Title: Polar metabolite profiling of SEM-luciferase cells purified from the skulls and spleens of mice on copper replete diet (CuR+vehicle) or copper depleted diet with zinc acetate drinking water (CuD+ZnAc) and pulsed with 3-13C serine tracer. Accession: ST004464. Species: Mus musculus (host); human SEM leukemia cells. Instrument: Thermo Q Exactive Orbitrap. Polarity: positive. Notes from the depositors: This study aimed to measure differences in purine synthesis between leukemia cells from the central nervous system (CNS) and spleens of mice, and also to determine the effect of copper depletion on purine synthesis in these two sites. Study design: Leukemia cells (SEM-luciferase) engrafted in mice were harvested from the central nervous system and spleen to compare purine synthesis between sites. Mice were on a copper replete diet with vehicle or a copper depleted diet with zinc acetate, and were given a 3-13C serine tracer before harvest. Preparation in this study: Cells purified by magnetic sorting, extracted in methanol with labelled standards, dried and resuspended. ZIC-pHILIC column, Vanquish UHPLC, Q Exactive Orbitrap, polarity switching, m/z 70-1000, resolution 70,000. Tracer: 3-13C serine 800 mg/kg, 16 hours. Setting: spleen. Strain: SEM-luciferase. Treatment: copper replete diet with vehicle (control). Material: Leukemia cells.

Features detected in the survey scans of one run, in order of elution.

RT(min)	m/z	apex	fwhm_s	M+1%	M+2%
7.49	375.073	3.6e5	17	-	-
7.49	202.179	3.6e5	24	-	-
7.49	256.257	3.5e5	8	-	-
7.49	143.081	3.2e5	15	-	-
7.49	721.983	2.6e5	15	-	-
7.49	154.049	2.2e5	90	-	-
7.51	132.070	8.2e5	8	-	-
7.51	433.068	7.7e5	9	38	-
7.51	440.036	7.3e5	9	-	-
7.51	339.032	4.3e5	15	-	-
7.51	720.020	2.2e5	9	-	-
7.53	323.977	1.0e6	9	-	-
7.53	288.005	9.2e5	11	-	-
7.53	147.028	6.5e5	14	-	-
7.55	98.983	1.2e6	9	-	-
7.55	114.054	7.9e5	22	-	-
7.55	514.131	7.4e5	9	-	-
7.55	361.937	5.2e5	14	-	-
7.55	348.054	4.0e5	16	-	-
7.57	710.038	1.1e6	19	-	-
7.57	553.024	1.1e6	7	-	-
7.57	289.031	6.7e5	19	-	-
7.57	323.967	6.5e5	13	-	-
7.57	79.451	5.8e5	24	-	-
7.57	603.031	5.7e5	10	-	-
7.57	188.175	4.1e5	9	-	-
7.57	194.117	4.0e5	64	-	-
7.57	129.018	3.6e5	10	-	-
7.59	86.060	9.6e5	21	-	-
7.59	658.032	6.4e5	21	-	-
7.59	293.028	6.2e5	11	-	-
7.59	132.117	6.1e5	16	-	-
7.59	214.179	5.5e5	7	-	-
7.61	605.027	1.0e6	18	-	-
7.61	609.022	9.8e5	8	-	-
7.61	359.941	7.6e5	13	-	-
7.61	662.026	6.9e5	17	-	-
7.61	178.122	6.1e5	11	-	-
7.61	79.672	5.1e5	10	-	-
7.61	505.017	4.2e5	16	-	-
7.63	122.096	1.1e6	72	-	-
7.63	363.069	6.6e5	24	-	-
7.63	115.050	5.7e5	17	-	-
7.63	79.449	5.2e5	22	-	-
7.63	75.099	4.3e5	7	-	-
7.63	78.785	3.9e5	16	-	-
7.65	290.124	1.1e6	13	-	-
7.65	607.025	1.1e6	19	-	-
7.65	376.101	1.1e6	10	-	-
7.65	240.095	9.5e5	16	-	-
7.65	555.021	8.7e5	16	54	-
7.65	660.029	7.9e5	21	-	-
7.65	258.155	7.3e5	18	-	-
7.65	91.713	6.3e5	19	-	-
7.65	166.026	5.8e5	8	-	-
7.67	157.073	8.8e5	15	-	-
7.67	499.186	8.4e5	15	-	-
7.67	164.084	8.4e5	14	-	-
7.67	79.007	6.5e5	24	-	-
7.67	263.138	6.4e5	8	-	-
7.67	79.006	5.6e5	23	-	-
7.68	554.023	1.2e6	16	-	-
7.68	71.072	7.3e5	19	-	-
7.68	79.229	6.4e5	25	-	-
7.68	79.227	6.4e5	22	-	-
7.68	107.065	5.4e5	9	-	-
7.70	84.044	9.3e5	9	-	-
7.72	522.168	6.0e5	9	-	-
7.74	166.062	9.6e5	11	-	-
7.76	469.169	1.0e6	14	-	-
7.76	251.118	6.6e5	17	-	-
7.76	117.138	5.7e5	9	-	-
7.78	337.077	9.3e5	17	-	-
7.78	676.031	5.3e5	18	-	-
7.78	117.113	3.6e5	11	-	-
7.80	283.101	1.1e6	16	-	-
7.80	667.101	9.1e5	15	-	-
7.80	488.328	6.5e5	11	-	-
7.80	81.044	6.1e5	22	-	-
7.80	405.187	5.9e5	10	-	-
7.80	111.055	5.7e5	37	-	-
7.80	582.955	4.8e5	19	-	-
7.80	190.129	4.3e5	19	-	-
7.82	665.130	1.2e6	22	-	-
7.82	537.160	6.7e5	13	-	-
7.82	412.367	5.4e5	18	-	-
7.82	116.106	4.5e5	10	-	-
7.82	194.077	2.9e5	13	-	-
7.84	86.096	7.4e5	6	-	-
7.84	810.568	5.4e5	15	-	-
7.84	245.060	3.0e5	45	-	-
7.84	179.063	2.3e5	18	-	-
7.84	119.085	2.1e5	9	-	-
7.86	246.085	7.1e5	11	-	-
7.86	613.140	5.3e5	9	-	-
7.86	576.376	4.8e5	43	-	-
7.86	182.080	4.4e5	8	-	-
7.86	178.058	3.8e5	11	-	-
7.86	688.080	3.8e5	9	-	-
7.86	200.164	3.2e5	15	-	-
7.88	352.305	6.0e5	21	-	-
7.88	131.081	5.9e5	13	-	-
7.88	788.583	5.1e5	11	-	-
7.88	214.089	4.9e5	17	-	-
7.88	286.239	4.5e5	16	-	-
7.88	114.091	4.2e5	38	-	-
7.88	214.178	4.1e5	14	-	-
7.88	354.320	3.4e5	13	-	-
7.88	400.232	3.3e5	14	-	-
7.88	75.055	2.8e5	18	-	-
7.88	204.121	2.2e5	9	-	-
7.89	336.312	5.0e5	14	-	-
7.89	168.068	4.5e5	15	-	-
7.89	526.398	3.4e5	21	-	-
7.89	211.017	2.6e5	8	-	-
7.89	162.075	1.8e5	10	-	-
7.91	186.105	5.6e5	33	-	-
7.91	329.132	4.4e5	16	-	-
7.91	357.047	4.3e5	15	-	-
7.91	186.196	4.2e5	32	-	-
7.91	166.085	3.9e5	22	-	-
7.91	115.050	3.4e5	13	-	-
7.91	236.091	3.1e5	23	-	-
7.91	172.152	3.1e5	21	-	-
7.91	431.359	2.6e5	9	-	-
7.91	413.371	2.0e5	6	-	-
7.91	182.032	1.6e5	7	-	-
7.93	371.023	1.2e6	16	-	-
7.93	91.052	3.3e5	13	-	-
7.93	377.147	3.0e5	10	-	-
7.93	86.060	2.7e5	13	-	-
7.93	338.071	2.7e5	7	-	-
7.93	202.180	1.9e5	7	-	-
7.93	160.180	1.8e5	9	-	-
7.95	680.447	4.9e5	39	-	-
7.95	234.072	3.4e5	16	-	-
7.95	210.195	3.0e5	18	-	-
7.95	104.093	2.5e5	8	-	-
7.95	570.424	2.5e5	14	-	-
7.95	190.049	2.1e5	7	-	-
7.95	168.065	1.8e5	8	-	-
7.95	128.070	1.8e5	8	-	-
7.97	605.138	6.4e5	14	-	-
7.97	123.040	5.5e5	13	-	-
7.97	176.139	4.4e5	18	-	-
7.97	250.086	2.9e5	14	-	-
7.97	367.075	2.6e5	7	-	-
7.97	300.190	2.3e5	10	-	-
7.97	438.196	2.0e5	6	-	-
7.97	461.332	1.8e5	5	-	-
7.97	112.050	1.7e5	7	-	-
7.97	97.027	1.2e5	6	-	-
7.99	229.195	6.6e5	24	-	-
7.99	702.098	5.5e5	8	-	-
7.99	172.132	4.7e5	21	-	-
7.99	376.109	4.5e5	15	-	-
7.99	182.164	4.5e5	14	-	-
7.99	358.055	4.1e5	13	-	-
7.99	145.169	3.8e5	22	-	-
7.99	344.212	3.7e5	17	-	-
7.99	626.945	3.6e5	11	-	-
7.99	148.113	3.5e5	8	-	-
7.99	136.021	2.7e5	7	-	-
7.99	627.121	2.2e5	7	-	-
7.99	281.130	2.2e5	8	-	-
7.99	154.100	2.1e5	6	-	-
8.01	695.100	8.7e5	8	49	-
8.01	680.116	8.3e5	8	29	-
8.01	114.066	7.7e5	9	-	-
8.01	164.066	6.2e5	14	-	-
8.01	367.131	4.7e5	15	-	-
8.01	137.064	4.2e5	9	-	-
8.01	315.056	3.5e5	11	-	-
8.01	518.223	3.0e5	13	-	-
8.01	156.149	2.3e5	9	-	-
8.01	158.096	2.2e5	14	-	-
8.01	97.028	2.1e5	7	-	-
8.01	377.184	2.1e5	9	-	-
8.03	104.078	1.1e6	33	-	-
8.03	495.037	7.1e5	9	-	-
8.03	419.060	5.7e5	15	-	-
8.03	386.007	5.4e5	8	-	-
8.03	104.115	4.8e5	16	-	-
8.03	306.252	3.9e5	38	-	-
8.03	191.040	3.1e5	6	-	-
8.03	98.096	2.9e5	18	-	-
8.05	170.057	1.0e6	13	-	-
8.05	205.128	4.8e5	6	-	-
8.05	480.054	4.6e5	9	-	-
8.05	195.122	4.5e5	19	-	-
8.07	130.043	1.1e6	14	-	-
8.07	169.985	9.6e5	8	-	-
8.07	686.065	8.7e5	9	31	-
8.07	221.000	6.6e5	13	-	-
8.07	620.048	3.7e5	6	-	-
8.07	193.158	2.7e5	14	-	-
8.07	217.079	2.5e5	10	-	-
8.09	437.067	5.4e5	14	-	-
8.09	151.047	4.5e5	7	-	-
8.09	473.056	3.6e5	8	-	-
